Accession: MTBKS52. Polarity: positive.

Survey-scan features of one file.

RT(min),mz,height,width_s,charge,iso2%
0.13,114.968,1.5e1,6,-,-
0.14,186.965,2.1e1,4,-,-
0.14,236.941,1.1e1,3,-,-
0.22,117.939,2.7e1,7,-,-
0.23,154.975,1.0e1,5,-,-
0.24,143.962,2.4e1,11,-,-
0.27,275.894,1.0e1,3,-,-
0.28,114.974,1.4e1,4,-,-
0.28,107.951,1.2e1,13,-,-
0.28,142.965,1.1e1,10,-,-
0.30,142.961,1.4e1,4,-,-
0.31,139.964,1.2e1,4,-,-
0.33,145.930,2.7e1,6,-,-
0.35,111.021,1.1e1,5,-,-
0.36,117.940,2.1e1,5,-,-
0.36,135.945,1.5e1,6,-,-
0.39,143.961,2.4e1,8,-,-
0.39,258.887,1.3e1,7,-,-
0.44,186.958,3.0e1,12,-,-
0.44,111.031,1.3e1,4,-,-
0.46,118.946,1.6e1,6,-,-
0.50,130.970,4.4e1,3,-,-
0.51,142.968,1.1e1,5,-,-
0.51,281.053,1.1e1,3,-,-
0.52,145.933,2.7e1,8,-,-
0.52,139.024,1.2e1,5,-,-
0.56,142.963,1.2e1,4,-,-
0.57,111.029,1.4e1,7,-,-
0.59,143.961,2.9e1,11,-,-
0.59,111.024,1.2e1,3,-,-
0.61,145.960,1.4e1,5,-,-
0.62,186.958,2.4e1,6,-,-
0.62,117.938,2.2e1,13,-,-
0.62,145.929,2.1e1,7,-,-
0.63,130.968,4.5e1,10,-,-
0.63,135.946,1.6e1,6,-,-
0.68,146.167,3.8e1,5,-,-
0.70,756.851,5.3e1,3,-,-
0.70,498.905,5.3e1,3,-,-
0.70,869.830,4.9e1,3,-,-
0.70,497.905,4.8e1,3,-,-
0.70,123.043,4.7e1,5,-,-
0.70,499.903,4.3e1,2,-,-
0.70,680.836,3.2e1,4,-,-
0.70,215.918,3.1e1,4,-,-
0.70,679.838,2.8e1,3,-,-
0.70,699.847,2.4e1,3,-,-
0.71,754.860,5.4e1,3,-,-
0.71,100.025,5.1e1,5,-,-
0.71,583.897,5.0e1,3,-,-
0.71,112.968,4.5e1,4,-,-
0.71,556.865,4.3e1,4,-,-
0.71,871.821,4.3e1,3,1,38
0.71,133.000,4.3e1,4,-,-
0.71,753.866,4.1e1,4,-,-
0.71,758.833,3.7e1,4,-,-
0.71,297.947,3.6e1,4,-,-
0.71,683.835,3.6e1,3,-,-
0.71,271.946,3.5e1,2,-,-
0.71,115.991,3.4e1,4,-,-
0.71,840.856,3.4e1,2,-,-
0.71,867.840,3.3e1,2,-,-
0.71,698.869,3.2e1,3,-,-
0.71,725.863,3.2e1,3,-,-
0.71,483.853,3.2e1,3,-,-
0.71,354.931,3.1e1,3,-,-
0.71,130.020,3.1e1,5,-,-
0.71,156.019,2.5e1,3,-,-
0.71,785.824,2.4e1,2,-,-
0.71,470.908,2.4e1,3,-,-
0.71,110.681,2.4e1,3,-,-
0.71,984.802,2.3e1,3,-,-
0.71,713.789,2.0e1,2,-,-
0.71,874.790,1.5e1,4,-,-
0.71,367.881,1.4e1,4,-,-
0.71,423.945,1.3e1,3,-,-
0.71,798.818,1.3e1,3,-,-
0.71,754.351,1.3e1,3,-,-
0.71,1042.781,1.1e1,3,-,-
0.72,129.028,4.6e1,5,-,-
0.72,298.944,4.2e1,3,-,-
0.72,726.865,4.1e1,4,-,-
0.72,105.004,3.6e1,4,-,-
0.72,222.908,3.4e1,3,-,-
0.72,256.942,3.2e1,4,-,-
0.72,116.988,3.1e1,3,-,-
0.72,842.840,2.8e1,2,-,-
0.72,149.957,2.6e1,5,-,-
0.72,685.814,2.5e1,4,-,-
0.72,650.838,1.7e1,2,-,-
0.72,102.024,1.3e1,3,-,-
0.73,152.041,3.2e1,4,-,-
0.73,226.907,1.6e1,4,-,-
0.74,113.968,2.5e1,4,-,-
0.74,105.965,1.7e1,3,-,-
0.78,1333.400,3.6e1,3,-,-
0.79,1104.482,5.6e1,2,-,-
0.79,882.573,5.5e1,3,-,-
0.79,1604.266,4.4e1,3,-,-
0.83,336.948,5.3e1,2,-,-
0.83,116.037,4.1e1,2,-,-
0.84,176.890,3.9e1,2,-,-
0.85,186.020,4.6e1,4,-,-
0.85,261.039,4.5e1,3,-,-
0.85,120.066,3.4e1,4,-,-
0.85,158.916,1.7e1,3,-,-
0.87,118.087,4.4e1,3,-,-
0.87,145.052,2.3e1,3,-,-
0.89,221.030,1.8e1,4,-,-
0.93,157.051,4.5e1,4,-,-
0.94,1189.426,5.6e1,3,-,-
0.94,109.029,5.1e1,2,-,-
0.94,271.078,4.5e1,3,-,-
0.94,204.090,2.9e1,5,-,-
0.94,115.039,2.8e1,4,-,-
0.95,112.050,4.6e1,3,-,-
0.95,784.222,4.3e1,3,-,-
0.95,307.104,3.4e1,3,-,-
0.95,360.153,3.2e1,5,-,-
0.95,385.086,3.2e1,3,-,-
0.95,141.018,3.1e1,4,-,-
0.95,542.634,2.0e1,3,-,-
0.96,414.046,5.0e1,5,-,-
0.96,337.088,4.2e1,3,-,-
0.96,448.169,3.4e1,4,-,-
0.96,491.188,3.3e1,2,-,-
0.96,1178.228,2.0e1,4,-,-
0.96,525.660,4.3e1,3,-,-
0.96,152.057,3.6e1,3,-,-
0.97,805.183,5.5e1,5,-,-
0.97,799.138,2.0e1,3,-,-
0.98,397.036,3.5e1,5,-,-
0.99,499.118,3.8e1,6,-,-
0.99,368.007,2.3e1,3,-,-
0.99,305.140,1.7e1,8,-,-
1.00,501.031,3.4e1,4,-,-
1.00,157.010,2.1e1,6,-,-
1.00,322.973,2.1e1,4,-,-
1.00,874.088,2.1e1,5,-,-
1.00,533.068,1.6e1,6,-,-
1.01,463.070,3.5e1,4,-,-
1.01,576.106,3.3e1,4,-,-
1.01,304.148,1.0e1,7,-,-
1.01,230.994,2.9e1,6,-,-
1.01,494.012,2.6e1,6,-,-
1.01,203.054,1.5e1,3,-,-
1.01,541.124,1.1e1,3,-,-
1.01,434.008,1.0e1,4,-,-
1.02,177.038,2.5e1,4,-,-
1.02,860.131,1.4e1,3,-,-
1.04,138.054,1.7e1,3,-,-
1.05,322.083,2.5e1,7,-,-
1.05,369.016,1.5e1,6,-,-
1.05,109.032,1.1e1,3,-,-
1.06,396.029,4.1e1,4,-,-
1.07,277.032,3.9e1,6,-,-
1.07,264.025,1.4e1,5,-,-
1.07,334.971,1.3e1,5,-,-
1.10,463.062,1.4e1,4,-,-
1.11,531.056,1.4e1,3,-,-
1.12,205.952,2.5e1,4,-,-
1.12,127.039,2.0e1,7,-,-
1.12,131.044,1.1e1,4,-,-
1.12,321.959,3.5e1,3,-,-
1.12,348.074,2.7e1,4,-,-
1.12,111.038,1.5e1,2,-,-
1.12,138.058,1.3e1,7,-,-
1.12,259.964,1.0e1,4,-,-
1.13,325.038,2.3e1,4,-,-
1.13,139.035,2.2e1,8,-,-
1.13,322.090,2.2e1,6,-,-
1.13,361.984,2.0e1,3,-,-
1.13,113.964,1.6e1,8,-,-
1.13,129.014,1.3e1,5,-,-
1.13,130.972,1.2e1,7,-,-
1.14,157.014,3.1e1,11,-,-
1.14,143.036,1.2e1,12,-,-
1.15,128.956,1.5e1,5,-,-
1.15,189.044,1.2e1,9,-,-
1.16,362.996,4.2e1,7,-,-
1.17,203.051,1.3e1,9,-,-
1.18,276.118,3.3e1,4,-,-
1.19,147.074,2.2e1,7,-,-
1.19,455.111,1.2e1,3,-,-
1.20,113.966,3.1e1,11,-,-
1.20,229.950,2.2e1,3,-,-
1.21,177.041,4.4e1,4,-,-
1.21,141.019,4.1e1,4,-,-
1.21,396.029,2.2e1,4,-,-
1.21,405.984,1.8e1,4,-,-
1.22,134.045,1.7e1,8,-,-
1.23,247.047,3.4e1,9,-,-
1.23,495.010,2.4e1,6,-,-
1.23,514.127,1.2e1,7,-,-
1.23,366.117,1.3e1,4,-,-
1.25,275.995,2.2e1,7,-,-
1.26,141.958,4.1e1,6,-,-
1.26,158.962,3.0e1,8,-,-
1.27,152.059,3.8e1,6,-,-
1.28,148.064,2.5e1,6,-,-
